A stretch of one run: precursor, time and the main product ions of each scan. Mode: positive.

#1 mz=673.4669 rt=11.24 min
moz = [670.458,670.209,669.959,117.097,670.711,670.960,108.091,447.298,175.138,563.377];
RelativeIntensity = [100,69,48,45,38,33,31,30,26,24];

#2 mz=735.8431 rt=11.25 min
moz = [735.843,482.319,117.096,447.298,679.466,511.341,505.339,453.299,424.277,709.477];
RelativeIntensity = [100,5,4,4,4,4,4,4,4,4];

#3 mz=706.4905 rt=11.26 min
moz = [706.492,686.809,687.144,687.478,447.299,703.483,438.293,679.465,687.809,703.231];
RelativeIntensity = [100,47,46,26,11,11,11,10,10,10];

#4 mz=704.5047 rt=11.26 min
moz = [701.820,701.484,702.154,702.487,686.809,687.144,702.824,505.340,467.312,409.272];
RelativeIntensity = [100,89,65,29,21,18,12,9,9,9];

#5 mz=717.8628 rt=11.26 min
moz = [438.293,431.287,447.297,460.306,489.326,679.466,402.266,467.315,117.097,505.339];
RelativeIntensity = [100,100,94,93,86,80,77,76,76,75];

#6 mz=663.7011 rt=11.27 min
moz = [663.699,117.096,438.290,504.337,660.193,133.091,99.086,447.291,424.279,389.250];
RelativeIntensity = [100,8,7,7,7,5,5,5,5,5];

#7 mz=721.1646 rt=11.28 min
moz = [721.165,467.313,489.325,460.304,117.096,447.295,433.280,431.284,679.465,409.270];
RelativeIntensity = [100,5,5,5,4,4,4,4,4,4];

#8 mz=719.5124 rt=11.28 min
moz = [117.096,679.463,447.296,460.305,431.282,505.338,409.269,438.292,175.137,489.322];
RelativeIntensity = [100,90,87,84,83,83,82,81,77,76];

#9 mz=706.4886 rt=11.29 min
moz = [706.488,687.142,686.806,467.313,447.295,679.464,409.270,438.291,687.477,496.334];
RelativeIntensity = [100,13,12,9,9,8,8,8,7,7];

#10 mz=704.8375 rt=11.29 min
moz = [701.816,702.152,701.483,702.483,447.295,686.807,687.143,621.420,438.292,496.332];
RelativeIntensity = [100,69,63,35,34,33,30,29,28,27];

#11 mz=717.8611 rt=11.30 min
moz = [431.282,438.292,117.096,460.303,447.296,496.333,489.325,679.461,665.448,433.282];
RelativeIntensity = [100,84,81,79,71,71,70,69,68,67];

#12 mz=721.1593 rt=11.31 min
moz = [721.160,431.280,447.292,460.302,489.322,438.288,679.459,117.095,467.308,409.268];
RelativeIntensity = [100,5,5,4,4,4,4,4,4,4];

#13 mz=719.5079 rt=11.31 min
moz = [117.095,679.458,447.292,460.303,621.416,433.276,409.266,505.336,431.280,175.136];
RelativeIntensity = [100,90,81,77,72,71,70,69,68,68];

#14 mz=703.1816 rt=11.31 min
moz = [701.478,438.288,679.457,447.293,467.308,496.330,409.268,621.416,505.334,563.377];
RelativeIntensity = [100,78,71,69,68,67,65,63,57,50];

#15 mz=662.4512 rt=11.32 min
moz = [659.449,659.200,659.698,226.953,117.094,658.949,659.948,525.356,175.136,447.291];
RelativeIntensity = [100,87,43,41,40,40,38,38,38,36];

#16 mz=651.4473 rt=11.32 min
moz = [648.929,648.435,649.436,649.184,417.264,649.692,577.373,648.104,117.095,489.328];
RelativeIntensity = [100,96,94,86,68,61,54,53,49,49];

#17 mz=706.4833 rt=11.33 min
moz = [706.484,438.288,467.308,447.292,679.458,409.267,496.329,621.415,505.333,389.251];
RelativeIntensity = [100,9,8,8,8,7,7,6,6,6];

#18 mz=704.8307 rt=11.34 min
moz = [447.293,679.459,467.308,438.289,621.416,505.334,496.330,409.267,563.374,389.250];
RelativeIntensity = [100,93,91,88,85,80,79,75,71,68];

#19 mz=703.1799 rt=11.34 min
moz = [438.287,447.293,467.309,679.459,409.267,621.417,505.334,389.251,496.330,563.374];
RelativeIntensity = [100,92,89,88,79,79,74,69,69,64];

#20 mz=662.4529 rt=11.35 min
moz = [659.448,659.197,659.701,658.946,583.391,438.791,447.287,133.088,177.114,226.954];
RelativeIntensity = [100,63,57,47,28,28,27,25,24,24];

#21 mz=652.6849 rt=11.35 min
moz = [652.685,117.095,563.371,497.325,511.338,467.310,388.245,483.808,505.328,504.325];
RelativeIntensity = [100,4,4,4,4,3,3,3,3,3];

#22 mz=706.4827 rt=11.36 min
moz = [706.483,438.288,447.293,679.458,467.309,409.268,496.330,621.417,505.333,563.375];
RelativeIntensity = [100,8,7,7,7,7,6,6,6,6];

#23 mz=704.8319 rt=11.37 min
moz = [447.292,679.459,621.417,438.289,389.252,505.333,496.329,467.310,563.375,409.266];
RelativeIntensity = [100,98,92,87,80,79,79,78,78,72];

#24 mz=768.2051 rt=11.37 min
moz = [117.095,175.135,765.185,417.266,157.126,765.520,679.457,737.502,467.310,764.849];
RelativeIntensity = [100,74,73,58,57,57,56,55,54,54];

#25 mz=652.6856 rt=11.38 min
moz = [652.684,467.310,475.305,563.364,505.331,649.425,540.349,438.288,554.371,555.360];
RelativeIntensity = [100,6,5,5,4,4,4,4,3,3];

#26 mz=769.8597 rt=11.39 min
moz = [769.860,409.268,175.136,446.286,533.349,117.095,438.291,417.266,467.310,504.326];
RelativeIntensity = [100,4,4,4,4,4,4,4,4,3];

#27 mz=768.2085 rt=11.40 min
moz = [117.095,447.293,175.136,737.505,475.307,99.085,438.289,505.334,446.287,621.420];
RelativeIntensity = [100,99,96,88,87,83,79,77,76,75];

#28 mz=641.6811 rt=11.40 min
moz = [641.679,489.326,554.373,432.272,438.289,117.096,409.271,460.304,447.290,482.311];
RelativeIntensity = [100,5,4,4,4,4,4,4,3,3];

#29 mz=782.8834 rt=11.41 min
moz = [117.095,175.137,467.309,468.304,739.486,496.331,526.349,621.415,737.498,679.462];
RelativeIntensity = [100,94,76,72,70,67,64,60,59,57];

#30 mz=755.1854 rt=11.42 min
moz = [755.185,706.151,706.486,453.295,424.275,395.255,447.295,706.821,175.137,482.317];
RelativeIntensity = [100,7,7,6,6,5,5,5,4,4];

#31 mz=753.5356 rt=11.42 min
moz = [706.493,750.512,706.155,706.824,117.096,175.137,453.296,511.338,750.178,679.461];
RelativeIntensity = [100,100,96,83,72,65,62,56,56,54];

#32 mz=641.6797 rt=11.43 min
moz = [641.681,447.287,526.347,554.376,518.347,467.313,424.271,380.250,438.290,460.302];
RelativeIntensity = [100,5,4,4,4,4,4,4,4,4];

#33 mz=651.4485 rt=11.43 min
moz = [648.446,467.313,438.293,496.334,648.183,563.369,648.692,648.938,547.360,505.328];
RelativeIntensity = [100,79,60,60,60,46,46,46,44,43];

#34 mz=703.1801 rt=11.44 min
moz = [438.288,467.309,679.459,447.293,496.330,409.267,505.334,621.417,563.377,525.350];
RelativeIntensity = [100,97,95,95,93,92,80,80,78,71];

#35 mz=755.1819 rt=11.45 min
moz = [755.182,706.485,706.149,117.095,409.268,453.294,511.336,175.137,706.816,389.250];
RelativeIntensity = [100,5,5,4,4,4,4,4,4,4];

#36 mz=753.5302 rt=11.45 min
moz = [706.487,706.151,117.095,511.337,467.310,750.512,706.818,679.459,175.136,438.288];
RelativeIntensity = [100,86,77,75,69,65,64,62,60,60];

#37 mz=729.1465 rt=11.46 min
moz = [706.484,706.150,706.818,707.153,707.487,726.164,725.834,725.495,726.497,707.820];
RelativeIntensity = [100,88,70,32,15,14,14,13,6,6];

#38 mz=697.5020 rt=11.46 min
moz = [447.291,438.288,496.329,467.311,409.270,175.135,389.251,505.336,380.244,117.095];
RelativeIntensity = [100,83,82,78,71,70,69,68,68,65];

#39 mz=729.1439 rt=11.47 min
moz = [706.482,706.148,706.818,707.153,725.494,725.828,726.162,707.488,726.493,727.472];
RelativeIntensity = [100,93,65,32,24,22,18,15,10,6];

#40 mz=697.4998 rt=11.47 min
moz = [447.292,409.265,438.287,467.309,505.332,117.094,695.474,695.723,621.413,563.376];
RelativeIntensity = [100,99,97,95,81,71,71,63,61,61];

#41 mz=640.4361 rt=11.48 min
moz = [117.095,496.325,409.265,505.332,496.831,467.308,621.397,581.352,373.234,541.348];
RelativeIntensity = [100,94,88,70,69,61,56,53,52,49];

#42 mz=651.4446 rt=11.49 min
moz = [648.440,496.329,648.186,648.695,554.370,651.440,389.252,447.287,649.416,467.310];
RelativeIntensity = [100,64,57,52,45,45,44,40,39,37];

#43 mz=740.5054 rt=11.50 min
moz = [740.505,721.158,720.823,467.308,409.267,737.498,721.491,389.252,402.259,447.290];
RelativeIntensity = [100,10,10,6,6,5,5,5,5,5];

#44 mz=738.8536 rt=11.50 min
moz = [735.832,735.497,736.167,736.497,117.095,720.824,721.156,438.291,505.334,447.288];
RelativeIntensity = [100,69,65,47,45,39,33,33,28,28];

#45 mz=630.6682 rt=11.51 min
moz = [630.671,226.954,158.967,496.327,438.284,467.307,409.262,496.834,117.094,431.274];
RelativeIntensity = [100,6,5,5,4,4,4,4,4,4];

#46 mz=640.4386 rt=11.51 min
moz = [525.345,637.429,467.311,554.371,409.263,157.107,447.293,438.287,534.333,518.336];
RelativeIntensity = [100,96,90,73,71,69,69,66,56,54];

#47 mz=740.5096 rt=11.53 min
moz = [740.509,460.302,431.281,737.499,447.293,489.324,496.330,117.095,467.310,175.136];
RelativeIntensity = [100,6,5,5,4,4,4,4,4,4];

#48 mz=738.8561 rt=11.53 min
moz = [735.835,175.136,735.501,438.290,447.293,431.281,117.095,460.302,389.252,433.279];
RelativeIntensity = [100,78,76,73,71,69,69,69,67,65];

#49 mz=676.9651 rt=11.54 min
moz = [674.949,674.699,674.446,675.444,676.968,117.096,525.349,439.281,496.329,175.137];
RelativeIntensity = [100,92,91,90,73,69,61,58,57,56];

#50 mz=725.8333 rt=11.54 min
moz = [725.832,706.486,706.150,706.819,438.289,467.310,707.155,447.294,409.270,679.459];
RelativeIntensity = [100,50,43,26,12,11,11,10,9,8];

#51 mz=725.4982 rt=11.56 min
moz = [725.498,706.486,706.152,706.819,467.312,721.831,496.331,438.290,409.269,447.294];
RelativeIntensity = [100,29,24,17,10,10,10,10,9,9];

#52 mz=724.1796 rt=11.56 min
moz = [721.162,720.828,721.496,721.832,706.485,706.151,438.291,409.270,447.294,467.311];
RelativeIntensity = [100,78,70,41,36,33,18,18,17,17];

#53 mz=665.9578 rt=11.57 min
moz = [663.695,665.957,663.946,663.445,226.955,496.332,664.198,467.313,504.335,475.310];
RelativeIntensity = [100,99,83,58,47,46,45,41,32,31];

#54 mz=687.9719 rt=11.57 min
moz = [684.965,684.717,685.216,467.308,117.095,667.444,667.699,685.461,554.379,175.135];
RelativeIntensity = [100,100,57,54,50,49,47,47,46,44];

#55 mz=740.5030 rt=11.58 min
moz = [740.504,489.320,431.279,737.495,467.307,438.285,460.299,679.454,496.328,409.267];
RelativeIntensity = [100,5,5,4,4,4,4,4,4,4];

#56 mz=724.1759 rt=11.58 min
moz = [721.155,720.823,721.491,706.146,467.308,706.483,447.291,438.287,721.826,679.454];
RelativeIntensity = [100,75,72,43,41,36,36,36,36,34];

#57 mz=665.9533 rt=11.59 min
moz = [665.951,663.689,663.437,663.938,226.955,438.285,526.343,117.095,389.248,504.319];
RelativeIntensity = [100,62,57,55,36,34,33,29,29,28];

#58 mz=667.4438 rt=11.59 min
moz = [667.444,226.951,525.349,663.932,496.326,446.287,438.286,381.238,554.370,562.365];
RelativeIntensity = [100,11,9,8,8,8,8,8,7,7];

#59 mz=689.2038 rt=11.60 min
moz = [689.205,686.795,687.134,687.466,438.288,117.095,175.137,525.348,409.268,670.456];
RelativeIntensity = [100,17,13,11,11,9,9,8,8,7];

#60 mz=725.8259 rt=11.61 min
moz = [725.827,467.306,438.286,409.265,496.327,706.478,447.289,505.330,679.455,621.412];
RelativeIntensity = [100,9,8,8,8,7,7,7,7,6];

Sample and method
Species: Mus musculus
Acquired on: impact
Preparation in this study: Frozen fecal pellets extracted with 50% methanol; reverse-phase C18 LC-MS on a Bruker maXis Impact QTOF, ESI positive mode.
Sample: time: day 10 post-infection; method: LC-MS C18 positive ESI, maXis Impact; material: feces; treatment: Trypanosoma cruzi infection (CL+Luc); latitude and longitude as deposited: 32.84 N, 117.26 W; health: Chagas disease (infected); infection phase: post; extract: 50% methanol
